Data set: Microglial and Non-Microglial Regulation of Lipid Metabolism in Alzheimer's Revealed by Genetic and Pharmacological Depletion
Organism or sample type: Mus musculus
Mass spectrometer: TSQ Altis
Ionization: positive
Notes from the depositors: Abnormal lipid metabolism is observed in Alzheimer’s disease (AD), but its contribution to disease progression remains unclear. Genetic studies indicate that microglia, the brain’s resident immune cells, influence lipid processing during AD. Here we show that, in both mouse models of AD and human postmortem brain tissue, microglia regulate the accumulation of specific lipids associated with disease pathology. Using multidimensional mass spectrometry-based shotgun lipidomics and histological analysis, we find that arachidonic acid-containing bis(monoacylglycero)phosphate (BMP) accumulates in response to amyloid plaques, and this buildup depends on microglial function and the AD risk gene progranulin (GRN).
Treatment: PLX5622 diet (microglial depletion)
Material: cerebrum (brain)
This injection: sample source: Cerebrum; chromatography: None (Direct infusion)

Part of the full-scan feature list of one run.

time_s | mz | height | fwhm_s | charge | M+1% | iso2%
569 | 950.1 | 2.1e5 | 10 | - | - | -
570 | 942.8 | 2.7e5 | 20 | - | - | -
570 | 628.5 | 2.6e5 | 181 | - | - | -
570 | 634.1 | 2.5e5 | 20 | - | - | -
570 | 954.7 | 2.4e5 | 168 | - | - | -
570 | 962.6 | 2.4e5 | 206 | - | - | -
570 | 966.6 | 2.4e5 | 31 | - | - | -
570 | 982.5 | 2.3e5 | 165 | - | - | -
570 | 553.1 | 2.0e5 | 14 | - | - | -
570 | 478.3 | 1.9e5 | 13 | - | - | -
570 | 472.2 | 1.9e5 | 46 | - | - | -
570 | 510.2 | 1.9e5 | 23 | - | - | -
570 | 581.3 | 1.9e5 | 18 | - | - | -
570 | 591.4 | 1.7e5 | 21 | - | - | -
571 | 926.3 | 2.5e5 | 18 | - | - | -
571 | 488.3 | 2.4e5 | 38 | - | - | -
571 | 990.3 | 2.3e5 | 27 | - | - | -
571 | 942.1 | 2.0e5 | 12 | - | - | -
571 | 650.4 | 1.9e5 | 13 | - | - | -
573 | 885.9 | 2.6e5 | 13 | - | - | -
573 | 979.6 | 2.5e5 | 16 | - | - | -
573 | 558.3 | 2.1e5 | 22 | - | - | -
573 | 539.2 | 2.0e5 | 31 | - | - | -
573 | 658.5 | 1.9e5 | 5 | - | - | -
574 | 686.5 | 2.5e5 | 18 | - | - | -
574 | 948.6 | 2.4e5 | 310 | - | - | -
574 | 454.3 | 2.4e5 | 12 | - | - | -
574 | 678.6 | 2.2e5 | 26 | - | - | -
574 | 460.2 | 2.0e5 | 59 | - | - | -
575 | 427.1 | 2.6e5 | 60 | - | - | -
575 | 426.2 | 2.3e5 | 60 | - | - | -
575 | 371.1 | 2.3e5 | 60 | - | - | -
575 | 546.3 | 2.2e5 | 7 | - | - | -
575 | 907.1 | 2.1e5 | 22 | - | - | -
575 | 592.4 | 1.9e5 | 14 | - | - | -
577 | 633.7 | 2.6e5 | 25 | - | - | -
577 | 449.2 | 2.4e5 | 60 | - | - | -
577 | 656.4 | 2.0e5 | 39 | - | - | -
577 | 636.5 | 1.8e5 | 16 | - | - | -
578 | 707.7 | 2.6e5 | 5 | - | - | -
578 | 702.6 | 2.6e5 | 161 | - | - | -
578 | 677.4 | 2.6e5 | 23 | - | - | -
578 | 550.4 | 2.4e5 | 200 | - | - | -
578 | 919.8 | 2.3e5 | 150 | - | - | -
578 | 471.2 | 2.3e5 | 39 | - | - | -
578 | 659.3 | 2.1e5 | 14 | - | - | -
578 | 617.3 | 2.0e5 | 10 | - | - | -
578 | 555.1 | 1.9e5 | 22 | - | - | -
579 | 959.7 | 2.6e5 | 31 | - | - | -
579 | 417.2 | 2.5e5 | 57 | - | - | -
579 | 951.5 | 2.4e5 | 27 | - | - | -
579 | 995.2 | 2.3e5 | 9 | 1 | 88 | -
579 | 415.2 | 2.3e5 | 60 | - | - | -
579 | 872.3 | 2.2e5 | 21 | - | - | -
579 | 552.4 | 1.7e5 | 13 | - | - | -
580 | 941.5 | 2.6e5 | 31 | - | - | -
580 | 958.6 | 2.6e5 | 172 | - | - | -
580 | 929.6 | 2.4e5 | 16 | - | - | -
580 | 891.0 | 2.4e5 | 12 | - | - | -
580 | 729.8 | 2.3e5 | 14 | - | - | -
580 | 662.4 | 2.2e5 | 46 | - | - | -
580 | 977.1 | 2.2e5 | 10 | - | - | -
580 | 648.4 | 2.1e5 | 30 | - | - | -
580 | 512.8 | 1.7e5 | 12 | - | - | -
582 | 935.7 | 2.5e5 | 336 | - | - | -
582 | 911.2 | 2.4e5 | 8 | - | - | -
582 | 639.6 | 2.4e5 | 21 | - | - | -
582 | 617.5 | 2.4e5 | 12 | - | - | -
582 | 604.3 | 2.4e5 | 161 | - | - | -
582 | 643.5 | 2.2e5 | 174 | - | - | -
582 | 985.4 | 2.1e5 | 8 | - | - | -
582 | 976.7 | 2.1e5 | 156 | - | - | -
582 | 554.4 | 2.1e5 | 16 | - | - | -
582 | 957.0 | 2.0e5 | 5 | - | - | -
582 | 626.4 | 1.8e5 | 21 | - | - | -
583 | 593.4 | 2.7e5 | 48 | - | - | -
583 | 960.6 | 2.5e5 | 156 | - | - | -
583 | 905.6 | 2.5e5 | 27 | - | - | -
583 | 994.5 | 2.4e5 | 17 | - | - | -
583 | 940.2 | 2.3e5 | 16 | - | - | -
583 | 481.1 | 1.9e5 | 29 | - | - | -
583 | 475.2 | 1.9e5 | 16 | - | - | -
584 | 895.3 | 2.6e5 | 29 | - | - | -
584 | 677.0 | 2.5e5 | 155 | - | - | -
584 | 952.8 | 2.5e5 | 31 | - | - | -
584 | 511.0 | 2.2e5 | 148 | - | - | -
584 | 493.3 | 2.0e5 | 23 | - | - | -
584 | 638.4 | 1.9e5 | 25 | - | - | -
584 | 553.1 | 1.8e5 | 5 | - | - | -
586 | 972.8 | 2.7e5 | 184 | - | - | -
586 | 938.6 | 2.4e5 | 39 | - | - | -
586 | 995.0 | 2.3e5 | 9 | - | - | -
586 | 998.8 | 2.2e5 | 16 | - | - | -
586 | 934.0 | 2.2e5 | 16 | - | - | -
586 | 665.3 | 2.1e5 | 14 | - | - | -
586 | 635.5 | 2.0e5 | 8 | - | - | -
586 | 987.5 | 1.9e5 | 9 | - | - | -
586 | 981.7 | 1.9e5 | 9 | - | - | -
586 | 473.0 | 1.8e5 | 13 | - | - | -
587 | 949.5 | 2.4e5 | 169 | - | - | -
587 | 678.1 | 2.3e5 | 144 | - | - | -
587 | 589.4 | 2.2e5 | 177 | - | - | -
587 | 563.3 | 2.1e5 | 188 | - | - | -
587 | 649.9 | 1.8e5 | 13 | - | - | -
587 | 564.4 | 1.7e5 | 9 | - | - | -
588 | 718.0 | 2.6e5 | 137 | - | - | -
588 | 966.1 | 2.6e5 | 12 | - | - | -
588 | 615.6 | 2.4e5 | 16 | - | - | -
588 | 483.1 | 2.1e5 | 35 | - | - | -
588 | 714.0 | 2.0e5 | 13 | - | - | -
588 | 609.4 | 1.9e5 | 27 | - | - | -
588 | 490.1 | 1.5e5 | 9 | - | - | -
590 | 974.6 | 2.4e5 | 172 | - | - | -
590 | 558.4 | 2.1e5 | 144 | - | - | -
590 | 399.2 | 1.9e5 | 55 | - | - | -
591 | 619.4 | 2.3e5 | 23 | - | - | -
591 | 959.2 | 2.3e5 | 161 | - | - | -
591 | 618.5 | 2.1e5 | 9 | - | - | -
591 | 644.6 | 1.9e5 | 167 | - | - | -
591 | 642.5 | 1.9e5 | 145 | - | - | -
591 | 496.1 | 1.8e5 | 30 | - | - | -
592 | 916.3 | 2.4e5 | 10 | - | - | -
592 | 546.4 | 2.4e5 | 9 | - | - | -
592 | 947.7 | 2.4e5 | 159 | - | - | -
592 | 955.6 | 2.3e5 | 155 | - | - | -
592 | 991.7 | 2.3e5 | 183 | - | - | -
592 | 387.1 | 2.3e5 | 60 | - | - | -
592 | 554.3 | 2.0e5 | 135 | - | - | -
592 | 634.5 | 1.8e5 | 14 | - | - | -
593 | 936.6 | 2.7e5 | 194 | - | - | -
593 | 385.1 | 2.6e5 | 60 | - | - | -
593 | 376.2 | 2.5e5 | 59 | - | - | -
593 | 986.6 | 2.4e5 | 27 | - | - | -
593 | 927.6 | 2.3e5 | 341 | - | - | -
593 | 980.9 | 2.2e5 | 142 | - | - | -
593 | 401.1 | 1.9e5 | 56 | - | - | -
595 | 956.6 | 2.6e5 | 142 | - | - | -
595 | 671.8 | 2.3e5 | 132 | - | - | -
595 | 953.3 | 2.3e5 | 153 | - | - | -
595 | 637.3 | 2.3e5 | 162 | - | - | -
595 | 441.2 | 2.2e5 | 60 | - | - | -
595 | 928.2 | 2.2e5 | 10 | - | - | -
595 | 478.3 | 2.2e5 | 17 | - | - | -
595 | 635.4 | 2.1e5 | 134 | - | - | -
595 | 588.4 | 1.9e5 | 35 | - | - | -
595 | 583.3 | 1.7e5 | 135 | - | - | -
596 | 639.1 | 2.7e5 | 167 | - | - | -
596 | 392.2 | 2.7e5 | 60 | - | - | -
596 | 889.4 | 2.6e5 | 130 | - | - | -
596 | 988.6 | 2.6e5 | 169 | - | - | -
596 | 435.2 | 2.6e5 | 60 | - | - | -
596 | 951.7 | 2.6e5 | 148 | - | - | -
596 | 925.6 | 2.5e5 | 189 | - | - | -
596 | 488.2 | 2.5e5 | 17 | - | - | -
596 | 986.2 | 2.3e5 | 132 | - | - | -
596 | 455.1 | 2.2e5 | 59 | - | - | -
596 | 489.3 | 2.1e5 | 8 | - | - | -
596 | 935.2 | 2.1e5 | 153 | - | - | -
596 | 481.2 | 1.7e5 | 8 | - | - | -
596 | 640.5 | 1.7e5 | 169 | - | - | -
596 | 636.4 | 1.7e5 | 140 | - | - | -
596 | 398.2 | 1.7e5 | 12 | - | - | -
597 | 919.3 | 2.5e5 | 151 | - | - | -
597 | 572.1 | 2.2e5 | 129 | - | - | -
597 | 611.5 | 2.1e5 | 174 | - | - | -
597 | 641.2 | 2.1e5 | 145 | - | - | -
597 | 973.5 | 2.0e5 | 156 | - | - | -
597 | 658.6 | 1.9e5 | 145 | - | - | -
597 | 495.1 | 1.7e5 | 20 | - | - | -
599 | 593.2 | 2.6e5 | 140 | - | - | -
599 | 615.3 | 2.5e5 | 127 | - | - | -
599 | 997.8 | 2.5e5 | 325 | - | - | -
599 | 431.2 | 2.5e5 | 60 | - | - | -
599 | 657.5 | 2.3e5 | 356 | - | - | -
599 | 432.2 | 2.3e5 | 60 | - | - | -
599 | 990.6 | 2.3e5 | 155 | - | - | -
599 | 596.9 | 2.2e5 | 138 | - | - | -
599 | 559.9 | 2.1e5 | 131 | - | - | -
599 | 494.3 | 1.9e5 | 7 | - | - | -
599 | 618.0 | 1.8e5 | 140 | - | - | -
599 | 577.4 | 1.8e5 | 138 | - | - | -
600 | 912.4 | 2.6e5 | 124 | - | - | -
600 | 662.9 | 2.4e5 | 133 | 1 | 59 | -
600 | 992.7 | 2.3e5 | 139 | - | - | -
600 | 871.4 | 2.0e5 | 132 | - | - | -
600 | 561.2 | 1.6e5 | 140 | - | - | -
600 | 585.9 | 1.6e5 | 136 | - | - | -
601 | 982.5 | 2.4e5 | 186 | - | - | -
601 | 964.5 | 2.1e5 | 172 | - | - | -
601 | 984.2 | 2.1e5 | 136 | - | - | -
601 | 613.8 | 1.9e5 | 133 | - | - | -
722 | 895.2 | 2.7e5 | 129 | - | - | -
722 | 920.8 | 2.5e5 | 133 | - | - | -
722 | 867.4 | 2.5e5 | 125 | - | - | -
722 | 686.5 | 2.3e5 | 155 | - | - | -
722 | 990.9 | 2.2e5 | 140 | - | - | -
722 | 957.0 | 2.1e5 | 125 | - | - | -
723 | 900.4 | 2.4e5 | 130 | - | - | -
723 | 995.4 | 2.3e5 | 5 | 1 | 96 | -
723 | 878.3 | 2.1e5 | 132 | - | - | -
